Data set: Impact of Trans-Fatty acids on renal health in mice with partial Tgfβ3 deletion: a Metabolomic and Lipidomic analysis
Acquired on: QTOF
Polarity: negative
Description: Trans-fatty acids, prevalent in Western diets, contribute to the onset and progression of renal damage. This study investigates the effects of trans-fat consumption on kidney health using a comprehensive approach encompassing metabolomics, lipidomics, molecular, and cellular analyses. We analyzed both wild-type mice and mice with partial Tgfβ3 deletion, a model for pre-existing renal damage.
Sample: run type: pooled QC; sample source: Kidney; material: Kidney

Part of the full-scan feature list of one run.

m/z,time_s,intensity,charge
654.559,1054,3.6e3,1
753.477,1054,3.3e3,1
746.526,1054,2.4e3,-
355.029,1054,2.0e3,-
1040.125,1054,1.7e3,-
447.976,1054,1.3e3,-
160.976,1054,1.1e3,-
681.578,1055,3.4e3,1
338.985,1055,3.3e3,-
373.954,1055,3.1e3,1
329.029,1055,1.2e3,-
97.932,1055,9.0e2,-
255.010,1056,1.1e3,-
160.842,1056,9.1e2,-
890.692,1057,2.7e3,1
820.591,1057,1.0e3,-
859.625,1058,3.1e3,-
845.687,1058,2.0e3,-
328.956,1058,1.4e3,-
310.964,1058,1.3e3,-
894.083,1058,9.6e2,-
256.935,1058,9.0e2,-
838.401,1059,1.7e3,1
1043.119,1059,1.3e3,1
797.551,1059,9.2e2,-
848.429,1060,2.4e3,1
844.479,1060,1.0e3,-
684.614,1061,3.6e3,1
829.503,1061,1.5e3,1
713.537,1061,1.2e3,-
703.508,1061,9.8e2,-
521.991,1061,9.1e2,-
883.624,1062,2.4e3,-
858.458,1062,1.7e3,1
1052.149,1063,2.6e3,-
803.505,1063,1.1e3,1
156.997,1063,9.4e2,-
719.456,1064,1.4e3,1
652.589,1064,1.1e3,-
768.538,1064,1.0e3,-
878.512,1065,1.1e3,-
796.479,1066,2.4e3,1
1180.792,1066,2.1e3,1
786.448,1066,2.0e3,1
860.625,1066,1.2e3,-
158.893,1067,1.0e3,-
1134.785,1067,9.6e2,-
1074.926,1067,9.0e2,-
1030.933,1068,1.9e3,-
777.553,1068,1.8e3,-
645.601,1068,1.0e3,-
811.458,1069,3.3e3,1
128.933,1069,9.5e2,-
815.403,1070,2.7e3,-
772.541,1070,2.7e3,-
758.590,1070,2.3e3,1
753.507,1070,2.0e3,1
679.507,1070,2.0e3,1
68.996,1070,1.2e3,-
818.399,1070,1.0e3,-
218.869,1070,8.9e2,-
790.539,1071,3.5e3,-
791.528,1071,3.2e3,1
689.535,1071,2.8e3,1
743.455,1071,1.9e3,1
682.576,1071,1.8e3,1
644.598,1071,1.7e3,-
777.509,1071,1.7e3,-
848.508,1071,9.8e2,-
225.006,1072,1.1e3,-
61.989,1072,9.4e2,-
816.399,1073,3.2e3,1
956.610,1073,1.8e3,1
426.968,1073,1.7e3,-
397.227,1073,1.2e3,-
772.458,1073,1.1e3,-
381.232,1073,1.1e3,-
121.029,1073,1.0e3,-
922.659,1074,1.2e3,-
737.592,1074,1.1e3,-
846.626,1074,1.0e3,-
294.182,1074,1.0e3,-
57.951,1074,9.4e2,-
772.948,1074,9.2e2,-
1095.931,1075,2.1e3,-
710.630,1077,3.2e3,1
110.979,1077,1.5e3,-
876.622,1078,3.2e3,-
780.584,1078,2.1e3,1
802.571,1079,3.1e3,-
842.668,1079,1.2e3,-
278.988,1079,1.0e3,-
163.924,1080,1.6e3,-
878.617,1080,9.8e2,-
877.626,1081,2.1e3,-
754.575,1081,1.9e3,-
911.646,1081,1.4e3,-
867.629,1081,1.3e3,-
850.559,1081,1.0e3,-
803.576,1082,1.7e3,-
1050.938,1082,1.1e3,-
110.982,1082,1.0e3,-
864.684,1082,9.5e2,-
754.076,1084,1.5e3,-
1103.607,1084,9.7e2,-
1070.700,1085,1.7e3,1
962.609,1085,1.4e3,1
755.578,1085,1.1e3,-
999.570,1085,9.5e2,-
225.006,1085,9.1e2,-
131.951,1085,8.9e2,-
1086.727,1086,9.6e2,-
771.637,1087,2.1e3,1
977.588,1087,1.5e3,-
772.582,1087,1.5e3,1
821.629,1087,1.5e3,1
884.632,1087,1.2e3,-
904.112,1087,1.1e3,-
835.623,1087,1.0e3,-
281.985,1088,1.7e3,-
961.616,1088,1.3e3,-
968.101,1088,1.1e3,1
1054.147,1088,9.7e2,-
1028.124,1088,9.2e2,-
1035.619,1089,2.0e3,1
834.666,1090,3.1e3,-
863.684,1090,1.5e3,-
105.014,1090,1.2e3,-
915.606,1090,9.2e2,-
166.994,1090,8.9e2,-
1050.150,1091,3.2e3,-
110.979,1091,1.2e3,-
97.932,1091,9.3e2,-
1037.158,1092,1.2e3,-
264.965,1093,2.6e3,-
976.584,1093,1.6e3,-
872.682,1094,2.4e3,-
339.988,1094,1.2e3,-
135.903,1095,2.0e3,-
826.678,1095,1.3e3,1
532.019,1096,2.7e3,-
270.972,1096,1.6e3,-
94.995,1096,9.1e2,-
1042.120,1097,1.8e3,-
1041.124,1097,1.6e3,-
776.429,1097,1.5e3,-
873.683,1097,1.4e3,-
329.029,1097,1.2e3,-
164.895,1097,1.1e3,-
766.400,1097,1.0e3,-
199.900,1098,1.7e3,-
840.601,1098,1.2e3,-
668.575,1098,1.1e3,-
768.397,1098,9.2e2,-
777.524,1099,1.8e3,-
695.594,1099,1.1e3,-
861.674,1099,9.4e2,-
265.972,1100,1.4e3,-
767.492,1100,1.1e3,-
1022.180,1100,9.2e2,-
385.981,1101,2.0e3,-
975.624,1102,1.4e3,-
818.415,1103,1.4e3,1
812.465,1103,1.0e3,-
976.606,1104,1.0e3,-
826.444,1105,2.7e3,1
836.473,1105,1.6e3,1
781.521,1105,1.5e3,1
698.630,1105,1.4e3,-
749.542,1105,1.0e3,-
97.932,1105,9.9e2,-
974.620,1106,2.8e3,-
750.541,1106,2.1e3,-
807.520,1106,2.1e3,-
816.416,1106,1.8e3,1
752.545,1106,1.4e3,-
327.184,1106,1.3e3,-
745.467,1106,1.1e3,-
166.866,1106,9.3e2,-
683.595,1107,3.7e3,1
839.567,1107,2.1e3,-
734.591,1107,1.9e3,1
620.598,1107,1.6e3,1
728.640,1107,1.1e3,-
748.539,1108,2.2e3,-
757.494,1108,2.0e3,1
266.151,1108,1.5e3,-
756.496,1109,1.7e3,-
524.973,1109,9.1e2,-
1110.175,1110,1.3e3,-
751.542,1110,1.2e3,-
754.656,1111,9.2e2,-
1096.197,1114,1.1e3,-
244.984,1114,9.9e2,-
744.048,1114,9.0e2,-
295.990,1114,8.9e2,-
459.002,1115,1.5e3,-
219.968,1115,1.5e3,-
181.926,1115,1.2e3,-
244.981,1115,9.2e2,-
